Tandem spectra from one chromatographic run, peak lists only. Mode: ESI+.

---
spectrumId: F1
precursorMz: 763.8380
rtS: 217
mz_values: [138.0554, 156.0760, 202.0532, 219.0805, 220.0831, 221.0821, 244.1318, 255.1403, 270.1115, 283.1432, 318.1441, 341.2214, 382.1421, 383.1484, 384.1412, 417.1780, 449.1648, 481.2399, 482.2490, 500.2169, 501.2144, 502.2183, 518.2240, 529.2130, 530.2185, 580.2666, 581.2589, 582.2786]
intensity_values: [31.7, 14.6, 47.9, 99.0, 16.0, 9.0, 7.9, 12.1, 6.8, 13.0, 8.4, 13.9, 100.0, 17.6, 8.4, 7.7, 8.1, 50.5, 10.7, 8.5, 30.4, 10.0, 8.2, 30.5, 7.1, 21.6, 7.3, 10.9]

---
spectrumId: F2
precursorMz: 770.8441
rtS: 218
mz_values: [138.0574, 155.0806, 156.0802, 202.0550, 217.1211, 219.0792, 220.0832, 227.1757, 244.1328, 255.1414, 283.1432, 311.1075, 318.1477, 382.1411, 383.1443, 431.1898, 437.2242, 481.2381, 482.2362, 486.1765, 501.2115, 502.2136, 515.2419, 529.2134, 530.2160, 532.2351, 582.2801, 729.3520]
intensity_values: [34.1, 13.7, 15.3, 31.9, 7.2, 100.0, 11.7, 12.6, 13.3, 11.5, 7.2, 10.2, 11.3, 85.2, 17.4, 8.5, 7.2, 36.6, 12.0, 9.4, 24.0, 9.3, 7.5, 27.7, 8.0, 9.4, 8.3, 8.8]

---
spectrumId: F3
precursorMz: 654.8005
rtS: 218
mz_values: [110.0716, 120.0823, 136.0751, 155.0805, 156.0766, 184.0779, 199.1059, 211.1395, 219.0870, 227.0991, 229.1538, 244.1306, 245.1086, 255.1449, 270.1086, 283.1418, 284.1388, 311.1386, 326.1660, 389.1747, 417.1714, 481.2433, 482.2394, 499.7328, 500.2095, 501.2228, 518.2136, 582.2793]
intensity_values: [18.2, 41.2, 53.3, 20.9, 63.0, 11.5, 13.6, 15.3, 11.8, 23.5, 16.4, 21.9, 16.8, 32.6, 39.3, 100.0, 18.2, 30.2, 16.1, 13.9, 12.7, 60.7, 15.5, 29.6, 20.8, 13.8, 13.2, 15.5]

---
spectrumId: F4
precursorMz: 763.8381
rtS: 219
mz_values: [120.0803, 138.0566, 156.0768, 202.0547, 219.0790, 220.0795, 244.1309, 245.1115, 255.1425, 270.1088, 283.1420, 311.1012, 326.1666, 341.2156, 382.1435, 383.1381, 384.1331, 389.1737, 458.1707, 481.2408, 482.2472, 486.1664, 500.2310, 501.2126, 502.2141, 529.2116, 530.2204, 580.2673]
intensity_values: [7.6, 34.2, 14.9, 23.7, 100.0, 10.3, 7.4, 6.3, 7.7, 5.4, 9.5, 5.6, 6.3, 7.2, 78.2, 11.6, 8.3, 6.2, 6.2, 31.5, 9.3, 5.8, 7.1, 21.2, 6.9, 20.6, 5.8, 10.7]

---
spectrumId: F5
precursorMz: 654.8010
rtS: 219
mz_values: [110.0728, 114.0674, 120.0795, 136.0755, 156.0492, 156.0800, 157.0797, 199.1793, 211.1138, 215.1365, 221.0796, 227.1098, 227.1806, 229.1537, 244.1266, 245.1120, 255.1453, 270.1115, 283.1429, 284.1425, 311.1455, 389.1869, 481.2380, 482.2349, 499.7267, 500.2213, 518.2233, 653.2764]
intensity_values: [13.8, 14.7, 48.7, 99.8, 14.2, 50.0, 13.5, 13.0, 16.3, 16.1, 12.6, 15.9, 12.8, 22.9, 18.1, 52.1, 27.0, 22.9, 100.0, 16.6, 13.1, 17.6, 67.1, 14.7, 19.9, 20.9, 19.3, 17.3]

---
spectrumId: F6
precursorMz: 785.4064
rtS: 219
mz_values: [142.1199, 155.0835, 183.1491, 199.1476, 199.1857, 227.1743, 244.1278, 245.1058, 246.1477, 272.1593, 298.1366, 381.1620, 399.1865, 409.1669, 411.2284, 427.1168, 427.1754, 466.1849, 484.2082, 512.2449, 512.2729, 522.2489, 523.2144, 540.2697, 541.2247, 654.3197, 672.3011, 785.4073]
intensity_values: [24.7, 19.2, 44.0, 18.0, 20.9, 18.0, 21.4, 17.9, 23.7, 21.5, 39.2, 23.2, 45.1, 61.4, 29.3, 19.9, 49.4, 24.9, 25.5, 36.0, 38.5, 30.5, 37.6, 23.5, 23.3, 21.7, 20.5, 100.0]

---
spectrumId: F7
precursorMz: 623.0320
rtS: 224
mz_values: [219.1383, 269.9378, 287.9524, 289.9460, 290.9302, 291.9383, 309.9532, 329.9557, 331.9508, 351.9588, 393.9714, 395.9631, 413.9711, 415.9713, 455.9875, 457.9853, 475.9954, 477.9910, 478.9891, 540.0067, 541.0074, 558.0159, 623.0327]
intensity_values: [4.9, 5.1, 5.3, 6.2, 4.9, 4.4, 4.0, 7.0, 12.9, 11.2, 21.0, 5.1, 16.2, 11.5, 17.1, 10.1, 21.2, 33.8, 4.7, 100.0, 10.6, 37.0, 95.8]

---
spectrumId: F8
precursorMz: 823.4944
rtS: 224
mz_values: [169.1362, 187.1087, 188.1145, 197.1273, 211.1427, 215.1042, 216.1026, 310.2081, 312.1527, 328.1855, 329.1901, 383.2256, 384.2359, 425.2335, 441.2722, 451.2890, 496.3157, 538.3293, 637.3974]
intensity_values: [5.5, 100.0, 6.6, 12.8, 6.3, 22.9, 4.5, 6.5, 7.2, 55.8, 9.6, 20.1, 5.7, 4.2, 15.7, 4.2, 5.5, 14.1, 5.1]

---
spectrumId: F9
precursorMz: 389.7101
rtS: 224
mz_values: [114.0687, 120.0732, 129.1052, 130.0651, 136.0784, 144.0805, 147.1168, 156.0766, 159.0915, 166.0897, 175.1163, 183.1500, 184.0771, 185.1627, 188.0813, 189.1197, 191.1454, 199.1083, 199.1815, 211.1463, 213.1569, 217.1200, 221.1603, 227.1769, 233.1292, 256.1477, 257.1516, 284.1357]
intensity_values: [31.1, 26.0, 17.5, 30.1, 32.4, 11.9, 14.3, 10.4, 37.5, 12.3, 13.0, 14.8, 14.4, 23.5, 10.5, 12.7, 53.6, 17.0, 100.0, 10.8, 13.8, 21.8, 13.0, 11.5, 15.2, 39.2, 10.4, 24.3]

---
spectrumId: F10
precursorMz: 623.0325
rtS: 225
mz_values: [219.1358, 289.9438, 290.9311, 329.9567, 331.9550, 351.9576, 352.9485, 353.9608, 393.9699, 413.9752, 415.9704, 455.9861, 457.9796, 475.9925, 477.9875, 478.9842, 540.0046, 541.0082, 558.0149, 623.0319]
intensity_values: [4.0, 8.0, 5.5, 4.1, 11.7, 6.9, 4.4, 4.9, 22.2, 12.5, 14.9, 16.0, 5.1, 25.7, 38.4, 5.3, 100.0, 11.8, 36.4, 95.4]

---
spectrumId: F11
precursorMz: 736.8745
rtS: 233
mz_values: [120.0827, 136.0769, 156.0797, 157.1391, 169.1001, 185.1307, 198.1299, 226.1167, 229.1553, 245.1194, 283.1359, 284.1326, 294.1423, 303.1713, 311.1384, 326.1626, 348.1902, 349.1933, 391.1894, 392.2031, 467.2663, 481.2420, 482.2517, 489.7468, 490.2468, 495.2549, 498.2530, 582.2693]
intensity_values: [24.9, 100.0, 30.9, 17.2, 10.3, 49.0, 9.4, 18.1, 20.0, 18.0, 30.9, 15.0, 9.4, 23.3, 13.2, 9.5, 79.5, 24.9, 43.8, 12.2, 11.0, 49.1, 18.3, 14.9, 9.7, 21.5, 9.5, 11.7]

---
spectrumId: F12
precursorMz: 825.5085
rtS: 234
mz_values: [110.0734, 147.0759, 155.0833, 159.0749, 166.0583, 168.0792, 187.1059, 199.1786, 219.0816, 227.1782, 229.0975, 229.1483, 244.1293, 256.1216, 284.1243, 285.1214, 300.1560, 369.2148, 397.2095, 398.2081, 468.2540, 486.1717, 486.2531, 487.2638, 502.2430, 512.2615, 599.3422, 623.3660]
intensity_values: [6.8, 6.7, 13.0, 6.4, 12.7, 7.7, 17.5, 15.2, 7.2, 20.4, 6.7, 9.0, 11.1, 12.8, 59.6, 12.1, 10.8, 19.6, 40.8, 8.6, 7.0, 6.5, 100.0, 21.0, 7.3, 6.8, 20.9, 8.5]

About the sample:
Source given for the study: animalia
MS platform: maXis
Preparation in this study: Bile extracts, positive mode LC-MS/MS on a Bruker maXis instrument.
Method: positive mode LC-MS/MS, maXis
Material: bile
Study: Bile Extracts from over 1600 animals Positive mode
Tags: Bile Acids, Animals, Bile Salts
